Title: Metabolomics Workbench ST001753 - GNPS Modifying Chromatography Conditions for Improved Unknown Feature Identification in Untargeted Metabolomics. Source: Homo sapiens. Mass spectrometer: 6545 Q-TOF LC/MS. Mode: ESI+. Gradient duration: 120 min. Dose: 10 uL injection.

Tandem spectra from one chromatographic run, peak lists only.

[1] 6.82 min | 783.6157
Strong [25-100%]	184.0734
Weak [0-25%]	86.0949, 185.0737, 642.5500, 724.5006, 725.5561

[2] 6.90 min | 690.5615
Strong [25-100%]	184.0731
Weak [0-25%]	104.1069, 185.0766, 690.5642

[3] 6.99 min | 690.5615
Strong [25-100%]	184.0733
Weak [0-25%]	185.0770, 185.1118, 672.5535, 690.5630

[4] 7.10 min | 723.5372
Strong [25-100%]	664.4669, 723.5345
Weak [0-25%]	45.0536, 86.1021, 130.1064, 203.1762, 361.2705, 540.4760, 582.4926, 664.4125

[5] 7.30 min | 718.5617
Strong [25-100%]	184.0734, 577.5164
Weak [0-25%]	44.0494, 95.0879, 185.0764, 276.1565, 491.3561, 602.3500, 603.5411, 700.5674

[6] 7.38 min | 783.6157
Strong [25-100%]	184.0729
Weak [0-25%]	179.9814, 185.0775, 724.5616, 725.5557, 765.6288

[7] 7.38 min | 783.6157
Strong [25-100%]	184.0728
Weak [0-25%]	86.0936, 185.0745, 223.1590, 356.3001, 380.6787, 469.2802

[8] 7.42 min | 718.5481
Strong [25-100%]	184.0721, 577.5178
Weak [0-25%]	44.0488, 60.0810, 83.0803, 179.1775, 185.0759, 395.2402, 576.5035, 578.5192

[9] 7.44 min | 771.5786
Strong [25-100%]	184.0727, 630.5523
Weak [0-25%]	44.0504, 120.0888, 267.2664, 629.5475, 630.4888, 711.5372, 712.4266, 771.5804

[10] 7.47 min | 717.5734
Strong [25-100%]	184.0723, 576.5076
Weak [0-25%]	81.0684, 86.0961, 575.5005, 577.5200

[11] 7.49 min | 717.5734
Strong [25-100%]	184.0723, 576.5062
Weak [0-25%]	86.0957, 124.9989, 537.5098, 575.5049, 577.5161, 699.5796

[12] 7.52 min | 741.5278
Strong [25-100%]	600.5055, 741.5257
Weak [0-25%]	57.0702, 222.0287, 313.2738, 314.2764, 599.5009, 601.4127, 601.5150, 682.4553

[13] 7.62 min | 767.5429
Strong [25-100%]	626.5250, 767.5391
Weak [0-25%]	164.0085, 184.0749, 483.2602, 604.5390, 627.5319, 644.5272, 704.2840, 724.4922

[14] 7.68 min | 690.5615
Strong [25-100%]	184.0729
Weak [0-25%]	89.0555, 185.0734, 549.4908, 690.5624

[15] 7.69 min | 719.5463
Strong [25-100%]	184.0722, 578.5215
Weak [0-25%]	44.0488, 59.0603, 86.0961, 104.0921, 185.0760, 240.2393, 308.2950, 577.5156

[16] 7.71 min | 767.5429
Strong [25-100%]	626.5185, 767.5358
Weak [0-25%]	153.1101, 164.0081, 357.2948, 604.5230, 627.5295, 708.5256, 724.4375, 724.4947

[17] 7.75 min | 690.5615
Strong [25-100%]	184.0732
Weak [0-25%]	59.0507, 185.0770, 549.4877, 690.5618

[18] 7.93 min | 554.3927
Strong [25-100%]	104.1076, 184.0747, 496.3402
Weak [0-25%]	104.0868, 114.0666, 133.0860, 255.2275, 270.2430, 356.1620, 478.3325

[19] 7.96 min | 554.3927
Strong [25-100%]	184.0723, 496.3387
Weak [0-25%]	74.0589, 104.1039, 478.3313, 496.2899, 497.3679

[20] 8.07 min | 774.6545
Strong [25-100%]	184.0731, 774.6547
Weak [0-25%]	91.0535, 185.0783, 186.0684, 209.1221, 228.1544, 575.4974, 633.5193, 716.5222

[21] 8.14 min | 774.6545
Strong [25-100%]	184.0732, 774.6543
Weak [0-25%]	89.0574, 149.0944, 154.0883, 185.0771, 236.2394, 385.2732, 716.5293

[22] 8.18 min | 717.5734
Strong [25-100%]	184.0733, 576.5063
Weak [0-25%]	86.0958, 98.9855, 121.1011, 575.5037, 577.5170

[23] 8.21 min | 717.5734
Strong [25-100%]	184.0734
Weak [0-25%]	80.9738, 89.0599, 125.0016, 297.8071, 576.5087, 577.5164

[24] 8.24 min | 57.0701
Strong [25-100%]	56.3210

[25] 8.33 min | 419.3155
Strong [25-100%]	57.0686, 71.0843, 85.0996, 149.0220
Weak [0-25%]	43.0509, 111.1029, 127.1471, 145.0928, 146.0515, 289.2527

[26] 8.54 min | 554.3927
Strong [25-100%]	184.0720, 496.3403
Weak [0-25%]	59.0603, 104.1071, 130.1588, 238.1543, 258.1172, 313.2631, 478.3027, 478.3369

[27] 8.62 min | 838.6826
Strong [25-100%]	838.6846
Weak [0-25%]	184.0746, 185.0771, 247.1439, 459.2526, 609.5296, 655.6133, 752.5575, 779.6057, 820.6767

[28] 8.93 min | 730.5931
Strong [25-100%]	184.0739
Weak [0-25%]	185.0764, 730.5935

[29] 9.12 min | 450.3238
Strong [25-100%]	414.3004
Weak [0-25%]	110.1050, 201.1607, 217.1544, 229.1961, 266.1780, 292.1913, 321.2570, 339.2677, 360.3197

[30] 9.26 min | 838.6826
Strong [25-100%]	838.6843
Weak [0-25%]	87.0993, 184.0738, 185.0775, 778.6091, 779.6054, 820.5583, 820.6678, 821.6595, 833.2121

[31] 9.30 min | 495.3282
Strong [25-100%]	104.1059, 184.0718
Weak [0-25%]	46.0644, 86.0960, 105.1080, 185.0761, 312.2595, 478.3257, 495.3280

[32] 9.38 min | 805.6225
Strong [25-100%]	184.0742, 805.6249
Weak [0-25%]	86.0952, 107.0855, 186.0782, 351.9764, 495.2467, 622.5511, 746.5533

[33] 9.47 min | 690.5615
Strong [25-100%]	184.0735
Weak [0-25%]	185.0750, 569.0958, 672.5511, 690.5594

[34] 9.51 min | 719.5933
Strong [25-100%]	184.0724, 719.5894
Weak [0-25%]	59.0612, 81.0712, 104.1039, 185.0748, 265.2434, 701.5635, 702.4863

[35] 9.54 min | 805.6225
Strong [25-100%]	184.0724, 805.6185
Weak [0-25%]	86.0961, 185.0785, 186.0792, 223.1484, 746.5417

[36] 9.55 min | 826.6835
Strong [25-100%]	184.0737, 826.6811
Weak [0-25%]	71.0747, 125.0018, 185.0735, 229.1988, 766.5391, 767.5666, 808.6640

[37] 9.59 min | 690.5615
Strong [25-100%]	184.0724
Weak [0-25%]	185.0767, 283.1706, 672.5496, 690.5615

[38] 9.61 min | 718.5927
Strong [25-100%]	184.0726, 718.5916
Weak [0-25%]	59.0502, 60.0804, 185.0531, 185.0751

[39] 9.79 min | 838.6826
Strong [25-100%]	184.0729, 838.6833
Weak [0-25%]	60.0827, 86.0961, 146.9760, 185.0762, 654.6091, 655.6130, 779.6096, 820.6665

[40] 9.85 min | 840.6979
Strong [25-100%]	184.0732, 840.7000
Weak [0-25%]	86.0986, 104.1074, 185.0766, 210.0674, 781.5627, 822.6826, 823.6945

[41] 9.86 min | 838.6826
Strong [25-100%]	184.0735, 838.6863
Weak [0-25%]	87.1045, 185.0751, 472.3235, 551.5065, 655.6116, 779.6094, 820.6684, 821.6710

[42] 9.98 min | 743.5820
Strong [25-100%]	184.0729, 684.4716
Weak [0-25%]	86.0956, 104.0950, 124.9950, 162.9545, 184.0358, 456.3381, 560.4796, 725.5857

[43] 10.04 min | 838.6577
Strong [25-100%]	184.0729, 779.5566, 779.6045, 820.6682
Weak [0-25%]	162.9549, 185.0738, 655.6010, 780.5638, 820.5197, 821.6757

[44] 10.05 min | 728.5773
Strong [25-100%]	184.0730
Weak [0-25%]	125.0002, 185.0761, 669.4379, 669.5049, 710.5610, 728.5760

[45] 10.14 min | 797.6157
Strong [25-100%]	184.0735
Weak [0-25%]	86.0961, 162.9559, 614.5248, 738.5209

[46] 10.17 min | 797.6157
Strong [25-100%]	184.0724, 738.5170
Weak [0-25%]	86.0961, 104.1068, 162.9541, 614.5235

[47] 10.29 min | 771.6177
Strong [25-100%]	184.0728
Weak [0-25%]	86.0961, 711.4866, 712.4911

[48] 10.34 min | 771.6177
Strong [25-100%]	184.0726
Weak [0-25%]	86.0960, 712.4940

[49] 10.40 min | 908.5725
Strong [25-100%]	741.5339, 824.6141
Weak [0-25%]	59.0498, 157.1224, 741.4683, 765.5389, 766.5468, 823.6097, 825.4357, 825.6272

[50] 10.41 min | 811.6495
Strong [25-100%]	184.0731
Weak [0-25%]	86.0959, 162.9537, 727.5162, 752.5373

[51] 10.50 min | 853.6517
Strong [25-100%]	769.5593, 853.6494
Weak [0-25%]	86.0982, 162.9535, 710.4885, 767.5413, 768.5407, 770.5583, 794.5739

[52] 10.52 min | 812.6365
Strong [25-100%]	184.0742
Weak [0-25%]	162.9536, 185.0788, 560.3116, 728.5200, 753.5355, 794.6587

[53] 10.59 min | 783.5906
Strong [25-100%]	184.0725, 724.4979
Weak [0-25%]	86.0956, 125.0012, 162.9555, 185.0755, 280.8189, 542.7239, 600.5105, 616.6576

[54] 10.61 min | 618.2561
Strong [25-100%]	104.1068, 534.2952
Weak [0-25%]	112.8926, 122.9227, 206.8834, 280.8188, 282.8151, 290.8449, 292.8455, 475.2221

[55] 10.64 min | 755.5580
Strong [25-100%]	86.0964, 184.0732, 696.4722
Weak [0-25%]	98.9843, 162.9528, 344.9226, 572.4858, 585.2729, 713.6027, 737.5878

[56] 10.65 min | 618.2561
Strong [25-100%]	475.2190, 534.2957
Weak [0-25%]	85.0930, 104.1064, 124.9183, 280.8166, 282.8155, 290.8476, 292.8470, 475.1786

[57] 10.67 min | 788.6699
Strong [25-100%]	184.0704, 788.6600
Weak [0-25%]	185.0754, 282.8110, 284.8069, 450.7310, 452.7246, 534.6900, 535.2845, 536.6907

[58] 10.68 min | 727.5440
Strong [25-100%]	184.0705
Weak [0-25%]	86.0950, 162.9516, 501.2279, 558.2914, 560.3019, 668.4312

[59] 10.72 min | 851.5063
Strong [25-100%]	767.5452
Weak [0-25%]	86.0968, 708.4740, 768.5467, 792.5662

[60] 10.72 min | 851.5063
Strong [25-100%]	767.5467
Weak [0-25%]	86.0965, 162.9555, 708.4769, 792.5720

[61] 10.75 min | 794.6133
Strong [25-100%]	290.8460, 458.7682
Weak [0-25%]	162.9530, 206.8844, 374.8057, 542.7271, 612.5135, 626.7015, 704.0320, 735.4923

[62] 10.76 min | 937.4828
Strong [25-100%]	769.5597
Weak [0-25%]	586.4900, 710.4844, 767.4891, 767.5461, 770.5591, 853.6562

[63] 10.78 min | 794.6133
Strong [25-100%]	290.8466, 458.7686, 542.7289
Weak [0-25%]	122.9220, 162.9547, 206.8839, 374.8070, 459.0341, 735.4977, 736.4961

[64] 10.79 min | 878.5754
Strong [25-100%]	290.8455, 458.7683, 542.7302
Weak [0-25%]	122.9252, 206.8866, 374.8036, 626.6907, 710.6537, 794.5729, 794.6125

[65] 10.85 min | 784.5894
Strong [25-100%]	184.0725, 280.8187, 290.8476, 364.7787, 448.7392, 532.7022
Weak [0-25%]	206.8886, 280.7938, 458.7733, 725.5071

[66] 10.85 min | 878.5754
Strong [25-100%]	290.8469, 458.7685, 542.7286
Weak [0-25%]	59.0507, 206.8881, 290.7855, 374.8062, 458.6949, 626.6968, 710.6516

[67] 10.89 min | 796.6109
Strong [25-100%]	290.8450, 292.8452, 458.7657, 460.7686, 544.7277
Weak [0-25%]	206.8827, 374.8045, 376.8048, 713.5009, 737.5048

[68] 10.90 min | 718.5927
Strong [25-100%]	184.0725
Weak [0-25%]	104.1035, 185.0766, 718.5920

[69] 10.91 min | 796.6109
Strong [25-100%]	290.8459, 292.8448, 458.7682, 460.7665, 544.7264
Weak [0-25%]	122.9237, 206.8865, 374.8083, 542.7313, 713.4945

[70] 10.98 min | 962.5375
Strong [25-100%]	290.8472, 458.7699, 542.7282
Weak [0-25%]	122.9229, 206.8831, 374.8089, 626.6891, 710.6481, 711.6459, 794.6032

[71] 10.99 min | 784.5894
Strong [25-100%]	280.8163, 290.8459, 448.7399, 532.6979
Weak [0-25%]	184.0673, 206.8865, 364.7695, 458.7570, 532.6206, 542.7267

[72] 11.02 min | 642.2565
Strong [25-100%]	104.1068, 499.2191, 558.2911
Weak [0-25%]	86.0951, 162.9503, 508.2889, 558.1888, 558.2374

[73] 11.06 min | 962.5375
Strong [25-100%]	290.8445, 458.7671, 542.7268
Weak [0-25%]	122.9246, 206.8831, 374.8074, 570.1953, 626.6846, 710.6482, 794.6077

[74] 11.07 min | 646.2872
Strong [25-100%]	562.3232
Weak [0-25%]	59.0505, 104.1076, 162.9555, 341.3011, 503.2502, 560.3077, 562.2326

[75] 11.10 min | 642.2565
Strong [25-100%]	499.2201, 558.2926
Weak [0-25%]	104.1068, 162.9536, 254.8142, 496.2081, 559.2945

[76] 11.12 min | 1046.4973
Strong [25-100%]	290.8442, 458.7670, 542.7245, 710.6493
Weak [0-25%]	122.9230, 206.8851, 626.6718, 794.5987, 878.5766, 958.4571

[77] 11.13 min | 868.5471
Strong [25-100%]	448.7395, 532.6978
Weak [0-25%]	112.8957, 206.8808, 280.8148, 290.8432, 291.8538, 364.7775, 542.7227, 616.6555

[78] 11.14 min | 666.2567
Strong [25-100%]	523.2185, 582.2894
Weak [0-25%]	104.1071, 162.9531, 523.1669, 609.3878

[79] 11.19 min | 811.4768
Strong [25-100%]	727.5212
Weak [0-25%]	184.0733, 559.3038, 560.3063, 668.4457

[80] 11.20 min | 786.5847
Strong [25-100%]	184.0725, 280.8228, 282.8193, 290.8512, 364.7827, 448.7458, 450.7425, 534.3005, 534.7019
Weak [0-25%]	532.7064

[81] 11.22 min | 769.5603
Strong [25-100%]	769.5592
Weak [0-25%]	86.0961, 518.2486, 518.2746, 532.7012, 626.3901, 685.4652, 710.3564, 710.4314, 710.4851

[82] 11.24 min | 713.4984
Strong [25-100%]	654.4227, 713.4960
Weak [0-25%]	86.0969, 124.9213, 162.9555, 290.8462, 530.4329, 654.5264, 655.4288

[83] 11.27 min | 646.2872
Strong [25-100%]	562.3254
Weak [0-25%]	86.0961, 104.1074, 162.9559, 503.2505, 560.3054, 563.3290

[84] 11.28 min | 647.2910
Strong [25-100%]	563.3278
Weak [0-25%]	104.1069, 105.1079, 184.0733, 503.2525, 504.2545, 562.2849, 562.3260, 563.2587, 588.3428

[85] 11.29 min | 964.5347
Strong [25-100%]	290.8466, 458.7661, 460.7674, 542.7274, 544.7288
Weak [0-25%]	122.9240, 292.8443, 374.8082, 628.6907, 712.6536

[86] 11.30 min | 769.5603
Strong [25-100%]	769.5583
Weak [0-25%]	162.9534, 164.9522, 518.3065, 586.4834, 601.3539, 626.3897, 685.4575, 710.4839, 711.4931

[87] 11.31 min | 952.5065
Strong [25-100%]	290.8462, 532.7021
Weak [0-25%]	122.9114, 280.8124, 448.7385, 458.7685, 542.7236, 616.6633, 700.6235, 784.5928

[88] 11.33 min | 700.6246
Strong [25-100%]	184.0727, 280.8179, 290.8462
Weak [0-25%]	112.8921, 122.9236, 207.8654, 364.7793, 374.8126, 448.7390, 532.7073

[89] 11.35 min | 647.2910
Strong [25-100%]	563.3287
Weak [0-25%]	40.9614, 86.0959, 104.1068, 162.9544, 184.0719, 504.2531, 562.3236, 564.3192, 588.3488

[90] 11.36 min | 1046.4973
Strong [25-100%]	458.7697, 542.7338, 626.6948, 710.6599
Weak [0-25%]	206.8850, 290.8485, 374.8073, 672.6968, 794.6169, 878.5838

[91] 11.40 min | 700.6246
Strong [25-100%]	184.0715, 280.8179, 290.8464, 364.7792, 448.7418
Weak [0-25%]	56.0485, 112.8937, 196.8575, 206.8869, 532.2745

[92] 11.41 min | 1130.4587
Strong [25-100%]	290.8470, 292.8426, 458.7613, 542.7324, 626.6926, 710.6522, 794.6111, 878.5696
Weak [0-25%]	542.6793, 794.5637

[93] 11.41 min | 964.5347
Strong [25-100%]	290.8464, 458.7679, 460.7657, 542.7299, 544.7274
Weak [0-25%]	122.9207, 206.8848, 292.8441, 710.6472, 712.6520

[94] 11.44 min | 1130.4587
Strong [25-100%]	542.7277, 626.6835, 794.6132
Weak [0-25%]	206.8814, 458.7665, 623.5188, 710.6581, 878.5302, 921.0512, 962.5444

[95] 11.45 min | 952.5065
Strong [25-100%]	532.7019
Weak [0-25%]	290.8461, 448.7414, 458.7653, 542.7326, 616.6589, 700.6238, 784.5444, 784.5820, 868.5488

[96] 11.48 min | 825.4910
Strong [25-100%]	741.5282
Weak [0-25%]	86.0959, 284.7745, 319.9218, 642.5587, 654.9852, 682.4540, 742.5273, 766.5234, 766.5474

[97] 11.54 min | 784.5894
Strong [25-100%]	280.8179, 290.8460, 448.7388, 532.7020, 700.4764
Weak [0-25%]	184.0749, 364.7791, 542.7249, 558.2921, 784.5862

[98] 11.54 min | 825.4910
Strong [25-100%]	741.5267
Weak [0-25%]	86.0931, 124.9173, 284.8101, 488.7813, 603.5395, 605.3113, 682.4536, 766.4797, 766.5483

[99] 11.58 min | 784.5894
Strong [25-100%]	290.8483, 448.7426, 532.7021
Weak [0-25%]	86.0979, 184.0624, 280.8185, 364.7794, 532.2386, 542.7360, 725.4705

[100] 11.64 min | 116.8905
Strong [25-100%]	40.9614, 91.0529
Weak [0-25%]	40.9837, 91.0805

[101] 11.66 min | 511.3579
Strong [25-100%]	184.0726
Weak [0-25%]	61.0838, 98.1085, 104.1048, 116.0681, 117.0917, 184.1686, 185.0776, 258.1109, 511.3581

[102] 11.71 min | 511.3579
Strong [25-100%]	184.0730, 511.3611
Weak [0-25%]	89.0599, 104.1058, 105.1113, 114.8946, 124.9995, 185.0756, 274.7675, 493.3375

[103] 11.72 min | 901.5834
Strong [25-100%]	901.5838
Weak [0-25%]	59.0485, 112.8962, 166.1284, 340.6920, 582.1846, 660.5125, 741.5322, 743.5546, 765.5287

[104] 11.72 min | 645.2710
Strong [25-100%]	184.0745, 502.2408, 559.3036, 561.3092, 562.3263
Weak [0-25%]	71.0846, 87.0995, 104.1056, 501.2371, 560.3018

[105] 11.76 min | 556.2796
Strong [25-100%]	104.1060, 497.2022, 556.2786
Weak [0-25%]	86.1015, 117.0903, 162.9562, 187.0083, 498.1199, 498.2084, 538.3458

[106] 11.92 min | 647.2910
Strong [25-100%]	104.1073, 184.0745, 563.3322
Weak [0-25%]	75.0693, 105.1116, 133.0853, 299.0522, 504.2545, 561.3143, 562.3287

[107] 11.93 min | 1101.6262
Strong [25-100%]	582.2994, 1101.6324
Weak [0-25%]	104.1067, 499.2193, 534.2998, 558.2958, 560.3034, 606.2999, 951.9525, 1042.5475

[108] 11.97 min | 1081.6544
Strong [25-100%]	562.3275, 1081.6576
Weak [0-25%]	534.2830, 536.3003, 558.2978, 560.3134, 561.3071, 584.3010, 586.3343, 1079.6410

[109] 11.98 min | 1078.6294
Strong [25-100%]	1078.6299
Weak [0-25%]	499.2208, 510.3410, 534.3011, 535.2981, 536.2901, 559.2879, 582.2961, 583.3005, 713.4896

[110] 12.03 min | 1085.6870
Strong [25-100%]	562.3270, 1085.6919
Weak [0-25%]	104.1079, 558.2855, 562.2783, 564.3389, 590.3521, 708.2748, 1004.0686, 1012.1060

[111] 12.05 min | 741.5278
Strong [25-100%]	218.1376, 682.4576, 741.5253
Weak [0-25%]	133.0841, 155.1038, 162.9587, 534.2940, 558.4656, 583.2960, 724.6120

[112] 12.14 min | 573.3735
Strong [25-100%]	104.1082, 184.0740, 573.3728
Weak [0-25%]	59.0621, 86.0978, 105.1103, 106.1061, 185.0775, 258.0889, 555.3620

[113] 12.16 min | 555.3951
Strong [25-100%]	104.1067, 184.0734, 497.3434
Weak [0-25%]	45.0332, 105.1101, 185.0781, 258.1231, 479.3315, 496.3423, 497.2794

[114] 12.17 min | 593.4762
Strong [25-100%]	104.1059, 593.4733
Weak [0-25%]	105.1089, 133.0867, 169.0236, 185.0783, 265.0599, 309.1880, 344.1564, 518.3199

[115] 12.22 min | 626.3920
Strong [25-100%]	568.3374
Weak [0-25%]	60.0780, 104.1049, 184.0717, 258.1073, 341.3008, 371.2132, 550.3287

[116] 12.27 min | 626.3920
Strong [25-100%]	568.3372
Weak [0-25%]	86.0921, 95.0756, 104.1035, 184.0689, 188.0962, 269.2140, 307.2582, 550.3192, 569.3378

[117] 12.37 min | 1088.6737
Strong [25-100%]	1088.6752
Weak [0-25%]	86.0960, 104.1057, 184.0713, 544.2985, 544.3427, 545.3422, 546.3519, 564.3165, 648.4455

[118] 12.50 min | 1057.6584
Strong [25-100%]	534.2950, 562.3242, 1057.6550
Weak [0-25%]	104.1074, 503.2592, 534.1978, 536.2926, 546.3486, 561.3151, 563.3297
